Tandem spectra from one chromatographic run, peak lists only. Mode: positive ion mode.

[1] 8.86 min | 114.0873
97.0651;12
114.0904;100

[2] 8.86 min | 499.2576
101.0587;17
122.0794;25
173.9218;4
217.1897;13
284.8111;100
286.8221;31
390.0315;6
401.7705;16
432.9208;19
478.9774;9
483.6647;12
497.3863;12

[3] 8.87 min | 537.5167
208.9076;2
255.1283;2
256.2874;3
265.1035;1
271.0088;2
271.2751;2
281.2903;19
282.2794;100
283.2797;24
284.2901;4
299.3081;18
299.3745;2
300.3108;8
301.3188;2
310.3141;3
312.9290;3
321.1815;2
351.8669;1
508.7259;1
527.6220;2
535.4057;2
535.4456;2

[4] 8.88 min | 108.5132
103.0758;100

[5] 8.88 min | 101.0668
100.0780;13
101.0700;100

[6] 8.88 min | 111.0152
84.0802;100
92.9449;75
106.0110;71
109.0157;53

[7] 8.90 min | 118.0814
81.7666;4
118.0848;100

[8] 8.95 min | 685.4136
173.1175;62
175.1582;68
280.8182;50
290.8264;56
293.1596;42
295.1825;21
343.3569;39
377.2358;100
431.0787;45
441.2071;74
477.7433;61
497.2679;42
502.6842;35
514.6091;42
538.6633;49
553.3340;73
559.5185;76
648.6607;40
665.4514;50
666.4619;25
682.4792;93
683.0176;50

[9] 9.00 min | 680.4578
190.9015;10
265.0247;10
273.1614;14
327.0748;23
342.8220;10
383.1374;18
408.7241;9
439.2021;28
440.1995;12
444.2860;11
484.7433;9
495.2663;80
496.2714;45
551.3323;33
607.3939;23
609.4072;9
631.6104;10
663.4536;100
664.4472;36
665.4628;25
666.4734;9
678.4606;11

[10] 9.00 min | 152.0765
113.1067;35
115.9653;38
123.0891;39
152.0800;100

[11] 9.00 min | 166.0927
108.0730;53
124.0814;23
125.0903;100
138.0977;61

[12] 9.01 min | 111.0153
110.0140;32
110.0686;100
111.0644;22
111.0908;19

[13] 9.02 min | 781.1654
133.1040;77
190.8961;90
223.8851;64
299.0568;96
300.0687;64
345.0176;57
357.0627;88
373.0834;81
383.1356;70
442.6972;53
444.9730;71
447.2946;67
448.9769;57
461.3354;100
471.0527;53
504.0991;61
554.4311;61
559.5002;70
624.9623;65
663.4634;91
726.4592;54
778.6088;63

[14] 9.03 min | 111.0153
110.0705;100
111.0515;30
111.0725;26
111.0928;31

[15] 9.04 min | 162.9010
162.0636;33
162.1015;39
162.9170;23
163.0963;100

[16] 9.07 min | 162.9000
82.1067;25
121.9479;56
162.9037;100

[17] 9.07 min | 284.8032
111.0783;54
148.9759;21
176.8617;71
198.8605;81
222.8603;77
226.1298;59
233.8994;60
234.0222;17
240.9204;100
241.2668;97
245.8824;63
279.9214;80
283.0519;77
283.2828;77

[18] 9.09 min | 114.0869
99.0158;17
104.3541;3
114.0901;100

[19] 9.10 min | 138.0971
80.9438;100

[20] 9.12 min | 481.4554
226.2202;100
256.2303;42
265.1468;53
282.2783;49
298.8573;43
298.8773;29
298.9322;6
299.3049;39
308.9995;10
462.0293;21

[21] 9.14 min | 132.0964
86.0954;24
100.0151;100
111.0194;61
112.0162;54
116.9682;36
124.9607;62

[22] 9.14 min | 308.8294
172.9791;23
209.1302;38
226.1204;26
262.8815;22
290.8234;100
300.9033;28
301.6944;7
305.1244;7

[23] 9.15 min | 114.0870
113.0682;18
114.0521;13
114.0886;100
114.1341;10

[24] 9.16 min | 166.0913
80.9473;83
110.0941;95
123.0852;48
124.0864;100
125.0814;82
137.1025;71
148.0865;80

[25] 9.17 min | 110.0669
103.9761;22
110.0696;100

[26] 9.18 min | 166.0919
124.0863;87
125.0808;100
149.0719;51

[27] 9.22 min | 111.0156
88.0018;100

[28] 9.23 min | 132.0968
86.0972;98
99.0836;67
111.0212;100
113.1006;31
114.9648;57
115.9661;97
117.9598;65
118.9637;49

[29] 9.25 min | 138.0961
97.0388;17
138.0997;100

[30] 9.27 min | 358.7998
162.0490;15
190.9012;100
190.9379;9
191.8143;4
192.9100;21
208.9108;10
239.0811;14
284.0295;14
291.1895;11
324.7379;4
327.1666;9
357.2228;10

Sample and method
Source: Homo sapiens
Mass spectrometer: maXis
Preparation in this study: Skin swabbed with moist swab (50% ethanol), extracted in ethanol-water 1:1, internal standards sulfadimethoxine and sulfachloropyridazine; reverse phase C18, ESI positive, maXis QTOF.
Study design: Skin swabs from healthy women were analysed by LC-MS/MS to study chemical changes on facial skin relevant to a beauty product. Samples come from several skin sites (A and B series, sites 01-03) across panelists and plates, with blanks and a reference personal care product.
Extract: ethanol-water 1:1
Material: facial skin swab
Method: C18 reverse phase, ESI positive, maXis
Clinical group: healthy
Data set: Shiseido skin samples
